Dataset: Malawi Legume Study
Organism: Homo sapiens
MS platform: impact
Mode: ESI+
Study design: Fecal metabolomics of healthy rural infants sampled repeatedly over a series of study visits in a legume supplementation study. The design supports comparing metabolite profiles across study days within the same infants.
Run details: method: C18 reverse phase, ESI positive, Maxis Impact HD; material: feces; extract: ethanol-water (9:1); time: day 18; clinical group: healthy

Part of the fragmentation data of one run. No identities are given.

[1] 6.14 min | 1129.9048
m/z|Int.
195.139|5
249.186|4
323.274|5
341.285|12
359.296|100
360.298|24
735.594|8
753.605|33
754.608|17
755.612|5

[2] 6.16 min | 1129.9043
m/z|Int.
195.139|5
323.274|6
341.285|11
359.296|100
360.299|26
735.593|6
753.604|31
754.607|16
755.611|4

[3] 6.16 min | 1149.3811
m/z|Int.
195.140|7
359.296|50
360.300|19
399.288|100
400.287|20
415.248|12
433.264|13
434.266|9
451.278|8
755.532|17
756.536|12
772.577|32
773.081|36
773.579|19
774.580|11
775.582|17
791.550|8
960.735|7

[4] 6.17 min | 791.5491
m/z|Int.
184.077|14
211.137|6
283.283|6
301.150|6
306.048|6
359.215|6
359.299|6
397.241|34
415.252|44
416.261|7
419.178|7
433.264|71
434.263|15
451.276|100
452.276|38
453.274|5
469.289|6
791.552|77

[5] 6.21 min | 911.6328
m/z|Int.
155.109|10
191.990|10
226.117|10
288.949|9
311.121|9
314.117|10
427.098|11
454.275|11
464.307|8
524.844|11
525.303|10
555.725|9
571.848|11
589.810|8
613.302|18
699.689|8
714.295|8
911.625|100

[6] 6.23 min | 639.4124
m/z|Int.
133.099|6
154.075|8
155.066|7
169.086|5
184.048|6
199.094|4
202.038|5
242.285|7
308.175|6
317.011|6
357.130|6
367.184|4
439.691|5
553.307|6
566.802|5
578.717|6
604.777|7
639.406|100

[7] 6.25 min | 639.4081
m/z|Int.
208.088|4
226.110|3
250.976|3
287.146|5
300.929|3
303.150|3
315.186|3
356.218|3
421.660|4
441.846|3
449.249|4
455.311|4
478.263|3
572.045|4
589.848|3
594.867|3
595.325|3
639.405|100

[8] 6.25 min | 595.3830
m/z|Int.
124.078|5
138.092|4
181.096|5
274.165|8
300.147|9
301.157|23
302.159|29
303.169|10
304.179|5
343.167|9
344.167|11
449.268|5
468.241|7
469.217|5
509.269|6
592.287|6
593.331|7
595.381|100

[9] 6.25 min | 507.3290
m/z|Int.
86.098|15
104.104|9
121.107|8
129.100|9
155.010|8
175.150|10
221.175|11
231.257|8
242.276|11
245.012|9
245.230|9
321.335|8
337.276|9
380.843|12
385.149|10
504.384|11
505.323|10
507.336|100

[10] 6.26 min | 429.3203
m/z|Int.
85.030|6
115.035|9
129.072|4
162.124|7
201.168|4
218.110|6
279.146|7
280.153|6
297.120|4
382.314|8
396.244|6
406.062|5
411.817|6
412.378|5
425.187|5
426.296|6
427.358|10
429.319|100

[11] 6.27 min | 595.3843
m/z|Int.
149.024|4
171.058|4
180.104|15
243.118|5
257.134|4
301.154|9
302.160|9
303.163|15
304.133|3
304.173|3
344.177|5
431.248|3
455.292|3
467.244|3
509.284|4
592.318|7
592.397|3
595.382|100

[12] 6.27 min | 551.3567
m/z|Int.
86.065|3
130.036|3
186.084|3
199.101|3
204.085|4
259.106|3
260.217|3
304.190|3
378.938|4
415.293|3
445.744|3
462.132|3
465.251|3
475.306|3
529.232|3
542.850|3
549.302|3
551.358|100

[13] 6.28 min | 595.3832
m/z|Int.
140.072|2
180.100|9
227.122|2
242.139|2
293.197|2
297.154|2
301.117|3
301.154|12
302.156|7
303.168|15
304.170|7
331.175|2
339.289|2
344.172|2
468.236|2
592.320|7
593.314|5
595.383|100

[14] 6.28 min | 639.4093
m/z|Int.
163.017|3
303.900|3
305.005|4
308.171|3
341.715|4
357.234|5
381.326|4
396.317|4
421.721|4
513.293|4
553.298|4
554.237|4
580.823|3
599.110|4
636.364|4
637.212|4
637.532|3
639.411|100

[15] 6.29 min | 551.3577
m/z|Int.
104.106|3
142.072|2
180.987|3
184.070|2
201.176|2
222.095|2
255.133|2
283.117|2
323.186|2
336.173|2
366.691|2
369.328|2
400.737|2
467.242|2
477.210|2
499.998|2
549.359|2
551.356|100

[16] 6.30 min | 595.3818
m/z|Int.
129.064|5
180.105|20
205.122|5
210.120|5
254.063|5
301.158|22
302.162|18
303.176|26
304.141|5
304.175|6
343.168|10
344.167|11
468.239|7
543.253|5
574.047|5
592.328|13
593.326|10
595.386|100

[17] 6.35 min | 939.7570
m/z|Int.
321.211|9
339.221|42
340.225|9
345.238|12
357.232|48
358.236|8
375.243|24
639.489|100
640.492|41
641.494|9

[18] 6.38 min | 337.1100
m/z|Int.
135.075|57
142.078|47
157.104|43
180.095|100
223.019|45
237.147|45
267.114|67
279.119|55
280.227|43
289.164|47
296.993|61
301.156|55
306.171|65
311.100|55
319.306|84
320.176|71
320.320|53
329.180|47

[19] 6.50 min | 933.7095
m/z|Int.
337.206|10
343.224|29
355.218|48
356.222|9
373.227|31
374.232|5
635.458|100
636.460|37
637.467|9

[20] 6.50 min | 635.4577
m/z|Int.
337.106|36
337.205|26
338.210|4
355.217|94
356.225|18
357.221|8
373.228|100
374.231|25
633.367|5
635.459|92

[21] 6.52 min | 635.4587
m/z|Int.
85.016|5
130.088|6
321.245|13
337.098|24
337.212|21
338.207|12
355.216|99
356.218|16
358.225|6
373.162|6
373.227|75
374.230|16
378.227|7
397.237|5
586.823|6
632.329|5
633.368|10
635.459|100

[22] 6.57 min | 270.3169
m/z|Int.
101.054|6
112.989|7
118.990|7
137.006|6
149.010|6
153.131|6
177.163|6
189.074|6
189.105|11
198.993|6
209.059|9
211.209|6
215.037|7
232.094|8
237.141|7
251.248|7
260.163|7
270.319|100

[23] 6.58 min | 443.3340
m/z|Int.
79.052|7
84.080|6
85.024|6
107.090|11
109.027|6
124.038|9
165.093|22
233.187|7
263.200|6
324.861|6
325.280|9
391.091|8
424.026|9
424.777|8
424.815|6
441.089|7
441.352|7
443.337|100

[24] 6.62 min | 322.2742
m/z|Int.
109.098|6
202.038|4
214.961|4
223.028|8
238.873|6
263.026|4
263.160|7
279.116|4
283.041|4
285.005|5
287.048|4
299.170|6
308.005|4
309.905|6
322.271|100

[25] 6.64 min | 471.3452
m/z|Int.
198.988|5
220.058|5
225.111|5
277.174|6
299.263|5
300.241|5
313.252|6
321.278|10
333.845|6
336.915|7
351.678|6
381.070|5
383.154|5
387.204|5
451.334|6
468.784|5
469.235|6
471.343|100

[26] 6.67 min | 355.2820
m/z|Int.
99.081|11
110.102|8
113.098|6
137.971|6
147.116|9
167.021|6
175.148|6
177.169|8
184.075|8
245.227|8
250.103|6
260.989|9
263.240|24
308.126|6
332.298|8
337.280|17
349.317|9
355.281|100

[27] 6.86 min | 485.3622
m/z|Int.
95.085|3
136.054|3
140.071|4
184.073|4
188.106|3
276.146|3
312.250|3
313.268|4
341.301|3
359.246|3
372.746|3
418.291|3
442.212|3
479.745|3
482.297|3
482.361|5
483.347|5
485.359|100

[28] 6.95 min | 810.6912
m/z|Int.
184.073|25
221.235|9
264.126|8
264.271|100
265.272|25
267.234|7
552.540|35
553.538|10
554.543|8
612.608|9
613.601|9
630.622|20
631.610|15
649.645|10
724.513|7
792.669|35
793.684|34
807.655|20

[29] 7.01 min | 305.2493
m/z|Int.
85.029|9
85.083|8
93.069|14
107.082|7
108.077|7
117.067|8
119.084|7
121.102|19
128.954|6
133.103|10
135.120|11
149.128|7
159.118|8
163.151|19
164.103|6
221.158|7
287.212|8
305.251|100

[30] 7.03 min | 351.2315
m/z|Int.
95.085|10
107.966|7
112.032|10
125.076|7
127.034|7
135.114|15
143.093|9
173.108|7
184.072|7
194.154|7
220.030|7
315.286|16
321.147|8
327.161|10
329.165|15
331.217|12
332.216|7
351.229|100

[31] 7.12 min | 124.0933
m/z|Int.
83.054|63
84.049|100
95.046|97
116.972|49

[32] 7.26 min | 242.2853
m/z|Int.
156.070|5
242.285|100

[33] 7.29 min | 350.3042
m/z|Int.
107.083|3
130.998|3
226.070|3
267.081|4
323.795|4
325.205|4
343.230|6
348.222|4
350.302|100

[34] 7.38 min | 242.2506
m/z|Int.
84.076|29
85.088|18
99.111|27
127.110|20
189.936|24
190.158|38
202.186|17
242.253|100

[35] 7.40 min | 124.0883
m/z|Int.
83.053|9
107.060|5
116.967|4
124.088|100

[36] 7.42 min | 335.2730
m/z|Int.
125.022|9
131.002|16
186.120|11
195.136|18
196.143|31
197.772|10
204.041|13
205.117|12
205.150|32
218.165|12
225.081|9
247.158|10
265.197|11
315.237|11
316.263|11
317.295|16
319.903|13
335.270|100

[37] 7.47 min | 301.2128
m/z|Int.
82.073|2
95.088|3
96.097|2
109.100|2
111.081|2
124.115|2
180.107|2
238.939|2
239.232|2
240.241|6
257.245|5
258.252|22
259.256|3
265.136|2
275.267|2
276.258|10
282.284|2
301.212|100

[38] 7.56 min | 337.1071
m/z|Int.
83.086|3
132.994|2
143.003|2
153.101|2
155.017|2
169.017|2
181.113|2
184.067|3
184.863|2
189.887|2
209.075|2
236.240|2
284.152|2
313.871|3
317.289|2
335.264|2
335.302|3
337.106|100

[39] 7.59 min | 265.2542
m/z|Int.
79.053|12
83.085|15
93.068|8
95.087|8
109.100|13
121.103|9
125.098|7
135.117|6
139.102|11
140.865|7
149.132|22
163.153|7
176.923|8
205.205|10
238.919|8
247.239|13
248.246|8
265.256|100

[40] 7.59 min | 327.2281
m/z|Int.
83.083|6
85.061|7
111.115|7
124.122|8
135.110|7
139.117|9
158.124|7
174.137|10
225.215|8
266.248|11
270.274|7
282.252|7
283.260|11
284.263|12
286.972|9
299.259|14
300.262|9
327.224|100

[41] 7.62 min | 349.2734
m/z|Int.
82.946|4
83.088|5
123.084|3
191.999|5
231.060|3
324.704|5
331.322|3
333.297|4
347.187|8
347.258|7
347.342|4
349.270|100

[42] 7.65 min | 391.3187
m/z|Int.
115.087|3
121.100|3
123.029|7
132.949|3
135.088|2
156.077|2
174.967|3
199.152|3
332.153|2
344.795|2
368.882|2
389.125|3
389.217|3
389.272|7
389.308|20
391.321|100

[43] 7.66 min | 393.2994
m/z|Int.
132.105|3
135.079|4
156.078|4
162.114|4
184.065|3
184.888|2
189.127|3
195.130|3
239.182|3
302.275|3
306.249|4
311.200|2
316.774|5
365.228|2
375.339|6
391.237|3
391.319|48
393.295|100

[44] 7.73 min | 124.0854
m/z|Int.
83.057|4
124.086|100

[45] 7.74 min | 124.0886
m/z|Int.
83.058|5
84.043|3
116.970|3
124.087|100

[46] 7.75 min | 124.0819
m/z|Int.
92.094|100
107.059|77
115.962|74
116.973|100

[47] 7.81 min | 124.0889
m/z|Int.
82.062|5
115.967|6
124.087|100

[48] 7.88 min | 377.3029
m/z|Int.
117.959|39
131.073|43
145.105|41
153.023|50
155.019|67
207.141|100
226.089|54
280.971|50
312.822|43
317.191|85
323.197|50
341.177|35
357.201|50
368.193|54
375.314|43

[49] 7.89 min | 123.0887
m/z|Int.
97.068|37
112.039|48
123.091|100

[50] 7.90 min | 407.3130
m/z|Int.
95.082|5
98.918|6
113.061|5
117.067|5
146.118|5
161.132|5
184.074|4
208.969|4
244.845|5
264.269|4
320.858|4
338.172|3
346.065|3
391.283|4
405.156|7
405.190|11
405.345|5
407.311|100

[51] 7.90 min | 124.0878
m/z|Int.
83.059|4
84.044|3
124.085|100

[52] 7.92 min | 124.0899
m/z|Int.
83.058|7
105.031|3
115.078|8
124.086|100

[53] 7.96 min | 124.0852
m/z|Int.
84.043|4
124.086|100

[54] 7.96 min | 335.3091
m/z|Int.
83.022|14
122.086|11
123.090|26
135.096|8
139.036|10
142.995|9
227.897|12
290.881|12
317.299|94
318.246|15
318.286|16
319.300|8
330.875|9
335.309|100

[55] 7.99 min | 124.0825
m/z|Int.
81.055|46
83.059|43
107.060|64
115.961|55
116.968|100

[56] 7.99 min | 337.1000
m/z|Int.
85.025|10
122.083|15
135.090|9
163.121|7
169.157|10
205.167|7
268.166|10
268.872|13
272.040|11
273.104|7
277.270|7
291.155|8
317.243|12
317.297|64
318.305|9
329.137|9
335.266|14
335.306|100

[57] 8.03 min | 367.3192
m/z|Int.
90.975|4
95.086|6
104.016|6
117.092|4
146.106|4
159.114|4
165.108|5
184.076|5
209.083|5
217.193|6
223.094|4
295.162|4
298.232|3
341.237|3
365.137|16
367.318|100

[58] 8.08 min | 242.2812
m/z|Int.
85.100|17
201.980|6
203.105|7
242.284|100

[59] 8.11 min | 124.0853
m/z|Int.
83.059|6
84.051|4
108.080|3
116.972|3
124.086|100

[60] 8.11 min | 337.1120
m/z|Int.
80.948|7
143.104|9
147.093|11
153.088|7
156.134|9
163.118|8
167.109|7
216.893|8
251.028|10
267.929|11
298.309|44
300.265|8
308.902|11
317.158|8
317.263|6
317.289|54
335.266|12
335.311|100

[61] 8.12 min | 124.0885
m/z|Int.
83.061|2
84.044|3
115.965|4
124.087|100

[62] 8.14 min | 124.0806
m/z|Int.
82.918|80
106.064|45
116.974|100
119.963|95

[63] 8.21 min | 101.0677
m/z|Int.
100.046|8
100.074|29
100.112|9
101.071|100

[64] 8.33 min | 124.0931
m/z|Int.
84.040|100
98.077|62
115.965|94

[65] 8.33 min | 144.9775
m/z|Int.
121.966|100
122.965|10
123.963|5
131.961|10
144.980|34

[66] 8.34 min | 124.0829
m/z|Int.
107.056|1
115.970|2
119.956|1
124.087|100

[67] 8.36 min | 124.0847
m/z|Int.
82.053|2
83.058|2
113.004|2
116.972|2
121.052|3
124.086|100

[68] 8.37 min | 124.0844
m/z|Int.
115.957|2
124.087|100

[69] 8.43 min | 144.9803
m/z|Int.
104.044|6
121.965|100
123.963|6
129.970|4
131.964|16
144.983|45

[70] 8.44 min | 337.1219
m/z|Int.
114.970|28
133.075|24
138.908|30
139.086|34
156.075|31
163.109|24
169.030|28
209.125|31
214.028|33
279.116|27
293.235|33
302.797|37
317.296|75
318.314|39
335.304|100

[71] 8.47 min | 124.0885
m/z|Int.
115.922|1
115.966|1
124.087|100

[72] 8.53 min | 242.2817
m/z|Int.
106.064|6
123.116|6
184.892|14
185.895|4
202.129|7
213.891|4
236.922|6
242.284|100

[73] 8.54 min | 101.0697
m/z|Int.
83.085|9
89.001|9
93.055|7
101.070|100

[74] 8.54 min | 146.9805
m/z|Int.
121.964|12
123.964|100
146.981|30
